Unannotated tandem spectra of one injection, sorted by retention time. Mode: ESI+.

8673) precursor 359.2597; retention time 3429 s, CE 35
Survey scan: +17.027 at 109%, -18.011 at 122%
342.181[5];341.172[100];323.141[11];317.925[6];313.105[5];304.988[2];
301.076[2];299.148[4];298.121[2];278.245[3];276.024[5];271.199[8];
255.055[3];246.195[2];155.993[2];122.919[2]

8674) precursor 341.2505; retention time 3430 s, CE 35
325.238[3];323.216[100];305.376[7];295.047[5];283.231[5];281.216[3];
269.214[2];267.256[3];253.184[3];247.105[3];239.190[2];223.168[2];
209.134[7];201.222[3];182.977[2];143.047[3];139.021[2];135.076[3];
122.951[2]

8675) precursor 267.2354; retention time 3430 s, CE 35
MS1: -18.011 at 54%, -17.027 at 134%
251.102[10];250.122[16];249.119[100];239.073[6];235.099[13];231.148[5];
225.219[6];221.184[11];211.127[7];209.025[20];207.074[5];203.196[5];
188.832[5];178.928[6];168.962[21];165.179[5];155.002[7];151.016[5];
122.986[15];108.986[5];97.118[9];94.914[5]

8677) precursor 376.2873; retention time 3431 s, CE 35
367.802[6];358.745[100];341.048[65];340.397[9];334.740[17];327.270[9];
318.123[6];314.775[10];313.171[13];304.354[9];297.031[6];293.043[19];
280.749[6];241.245[7];221.197[6];218.033[8];209.037[6];205.045[7];
157.067[6];143.054[5];137.133[7];122.975[10]

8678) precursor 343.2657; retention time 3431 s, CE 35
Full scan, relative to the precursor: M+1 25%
325.176[100];307.283[6]

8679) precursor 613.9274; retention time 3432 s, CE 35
596.932[48];595.835[59];582.548[28];543.955[24];539.658[34];532.170[51];
524.992[34];516.397[75];500.715[24];491.138[40];452.107[45];406.453[59];
385.174[26];358.090[24];357.235[58];353.223[46];337.104[39];324.949[43];
297.298[32];287.262[100];282.200[99];268.972[28]

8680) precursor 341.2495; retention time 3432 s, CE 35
323.201[100];305.205[4];295.227[2];283.175[2];267.223[4];253.189[3];
247.196[3];245.143[2];231.138[3];223.160[3];211.041[2];208.881[4];
196.842[2];192.975[3];165.184[2];146.898[3];135.033[3];109.072[3]

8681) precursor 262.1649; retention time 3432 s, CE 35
247.182[4];245.135[91];244.222[100];240.935[6];234.255[7];221.136[18];
219.898[7];219.033[11];215.820[7];205.942[26];204.032[5];203.235[5];
201.857[5];190.064[6];187.913[4];185.121[10];172.083[23];171.113[15];
163.125[4];115.936[10];112.971[4];98.855[8]

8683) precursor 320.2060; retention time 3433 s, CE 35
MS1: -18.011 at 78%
303.020[100];302.079[72];301.207[13];284.881[73];278.867[10];270.966[18];
267.020[18];244.816[15];235.139[15];226.985[10];213.842[11];192.928[9];
185.013[33];157.111[7];138.977[9];127.075[13];122.999[22];113.015[25];
110.856[10];108.943[11];99.011[16];97.065[8]

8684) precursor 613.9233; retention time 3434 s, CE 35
596.571[24];595.740[92];594.977[85];581.240[100];577.497[19];576.565[22];
572.380[35];570.098[22];564.578[27];557.480[55];555.178[54];531.785[38];
469.240[18];384.189[27];383.366[54];367.208[63];325.373[26];319.293[53];
308.313[18];269.273[33];195.079[21];177.190[65]

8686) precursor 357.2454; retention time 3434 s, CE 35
340.406[2];339.401[100];338.773[14];322.172[3];321.369[8];315.882[5];
314.919[3];311.156[3];282.758[3];269.203[8];255.018[3];241.195[4];
227.256[2];209.055[5];197.078[2];139.000[3]

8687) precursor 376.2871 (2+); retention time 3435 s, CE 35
367.063[12];359.496[21];358.894[100];358.154[88];355.041[25];341.192[47];
340.453[67];334.747[26];330.519[15];327.023[27];323.027[13];313.247[13];
312.364[17];290.252[12];285.032[19];260.916[15];239.054[15];232.834[12];
215.217[21];169.030[16];167.031[18];123.078[13]

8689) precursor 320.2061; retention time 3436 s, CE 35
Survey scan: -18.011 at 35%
302.871[100];301.955[41];284.778[52];283.999[14];278.870[15];273.897[6];
271.073[10];267.181[6];257.217[6];245.930[6];243.050[6];234.986[7];
225.023[6];185.093[12];182.837[5];179.062[6];165.104[6];156.977[10];
126.946[10];122.989[12];112.900[12];98.918[15]

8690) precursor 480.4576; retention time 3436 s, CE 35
463.285[77];462.521[100];459.127[37];452.431[53];445.088[50];444.335[58];
438.861[97];433.696[26];423.205[25];410.995[44];410.028[26];399.207[29];
361.411[39];317.097[47];301.290[54];295.257[95];281.034[27];277.014[44];
265.176[54];249.075[38];243.110[27];227.274[47]

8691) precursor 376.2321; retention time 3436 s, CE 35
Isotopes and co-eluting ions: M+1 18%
358.712[100];352.732[4];340.996[19];334.877[7];331.010[7];326.798[11];
315.312[3];313.091[7];300.306[6];295.022[5];285.078[3];272.253[3];
261.978[3];240.860[3];221.116[4];211.014[3];184.881[3];183.208[7];
165.126[2];164.203[4];137.089[6];115.084[2]

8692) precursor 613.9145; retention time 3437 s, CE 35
602.008[100];596.583[30];595.205[60];587.678[23];555.576[17];554.514[28];
527.171[31];516.720[30];509.611[31];499.115[14];451.363[20];429.173[31];
425.053[30];404.066[55];399.384[17];397.373[25];381.188[28];335.195[14];
321.000[19];301.068[13];285.297[29];268.877[17]

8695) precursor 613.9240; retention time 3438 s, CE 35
596.314[30];595.326[63];586.388[35];578.179[49];571.839[100];569.553[76];
552.961[62];550.255[37];509.284[30];481.679[34];470.326[42];468.295[46];
441.731[55];411.188[42];399.775[41];365.222[59];325.322[98];298.102[41];
295.238[72];293.209[28];221.183[39];184.919[27]

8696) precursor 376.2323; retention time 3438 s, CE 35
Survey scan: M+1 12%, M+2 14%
359.051[65];358.307[100];344.832[12];340.926[70];340.035[19];334.863[11];
327.170[19];312.802[20];299.210[7];276.269[6];272.835[7];241.106[8];
212.830[5];207.154[5];180.793[6];164.125[6];162.983[8];157.078[9];
155.169[8];125.045[8];122.952[15];112.850[7]

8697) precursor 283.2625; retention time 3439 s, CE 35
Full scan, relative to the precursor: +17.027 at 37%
268.123[8];266.826[6];265.155[100];247.190[39];241.154[10];237.130[6];
223.229[7];209.142[6];195.096[5];191.229[14];185.053[4];169.162[5];
163.149[12];155.161[6];151.184[6];149.108[6];135.065[16];123.020[8];
121.072[10];109.005[10];94.989[19];80.914[6]

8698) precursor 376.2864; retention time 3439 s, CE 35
359.016[100];358.126[32];340.854[69];334.852[14];331.075[13];327.210[7];
319.118[9];315.310[6];313.017[19];306.954[7];295.047[9];292.204[11];
290.762[7];285.041[5];269.170[7];259.291[6];249.276[6];247.009[6];
213.872[6];195.020[7];137.016[11];123.019[6]

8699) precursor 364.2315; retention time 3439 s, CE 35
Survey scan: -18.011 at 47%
347.123[38];346.210[100];336.408[7];321.245[5];314.971[15];308.031[11];
306.982[5];304.951[10];291.208[7];279.330[13];276.066[7];241.045[17];
232.107[4];213.145[11];201.105[7];180.881[9];169.104[8];168.214[5];
165.082[11];153.814[5];135.072[5];123.086[16]

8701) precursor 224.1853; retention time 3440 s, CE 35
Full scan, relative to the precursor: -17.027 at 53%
208.094[22];207.085[100];206.096[5];200.863[6];182.831[81];178.088[3]

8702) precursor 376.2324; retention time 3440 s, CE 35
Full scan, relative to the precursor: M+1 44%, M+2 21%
366.715[7];359.132[61];358.234[100];357.166[6];330.176[18];327.161[11];
322.352[11];318.125[8];316.900[9];313.266[20];307.339[11];302.063[8];
293.123[23];271.241[6];255.274[13];251.123[11];198.801[6];169.149[7];
165.198[6];159.052[16];155.139[11];147.007[6]

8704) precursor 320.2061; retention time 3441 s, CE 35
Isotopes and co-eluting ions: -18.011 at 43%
303.192[48];302.357[100];299.290[10];289.071[5];284.850[53];284.145[17];
278.938[15];274.220[6];271.089[6];244.803[20];242.924[8];235.106[8];
194.872[5];185.023[12];183.199[6];181.105[7];165.079[5];139.030[15];
127.161[12];125.041[9];122.882[6];112.965[8]

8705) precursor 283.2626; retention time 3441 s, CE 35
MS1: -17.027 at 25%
268.148[4];267.098[11];265.138[100];251.219[4];247.284[35];241.193[7];
239.128[4];237.188[5];191.193[5];183.094[5];177.101[4];165.114[7];
163.064[4];138.974[7];137.030[4];135.052[19];123.024[10];121.059[11];
108.970[14];107.070[6];97.032[6];94.977[22]

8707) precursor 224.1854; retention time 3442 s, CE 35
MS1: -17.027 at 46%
210.076[2];208.082[25];206.963[100];200.881[4];182.831[74];182.203[3];
177.983[2];164.966[2]

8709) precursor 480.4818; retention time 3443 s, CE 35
463.182[63];462.114[100];447.966[19];445.243[12];434.402[10];429.098[10];
423.361[30];421.094[16];420.271[14];419.460[10];415.980[17];399.212[21];
389.696[12];377.211[17];376.406[22];373.121[13];355.145[13];306.095[12];
253.152[15];251.195[16];183.094[11];181.222[12]

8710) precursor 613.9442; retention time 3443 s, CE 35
609.140[40];596.969[42];595.262[16];577.883[17];571.970[22];568.975[16];
568.145[100];565.195[40];555.912[15];552.835[31];535.463[41];521.393[41];
509.082[15];436.373[29];421.276[39];387.247[19];381.299[29];374.948[15];
366.250[33];363.171[37];292.946[23];288.121[16]

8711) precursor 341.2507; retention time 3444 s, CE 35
323.258[100];305.334[5];299.949[3];295.126[2];283.083[3];266.780[2];
247.299[3];245.018[3];223.212[2];211.105[2];209.189[7];193.189[3];
181.066[3];160.922[3];146.906[3];134.893[2];109.077[4]

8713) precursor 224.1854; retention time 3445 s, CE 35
208.055[25];207.098[100];206.165[8];182.948[77];165.088[2]

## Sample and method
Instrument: LTQ-FT (Thermo Fisher Scientific)
Sample: a blank or control run
Dataset: LC-MS analysis of parsley
Repository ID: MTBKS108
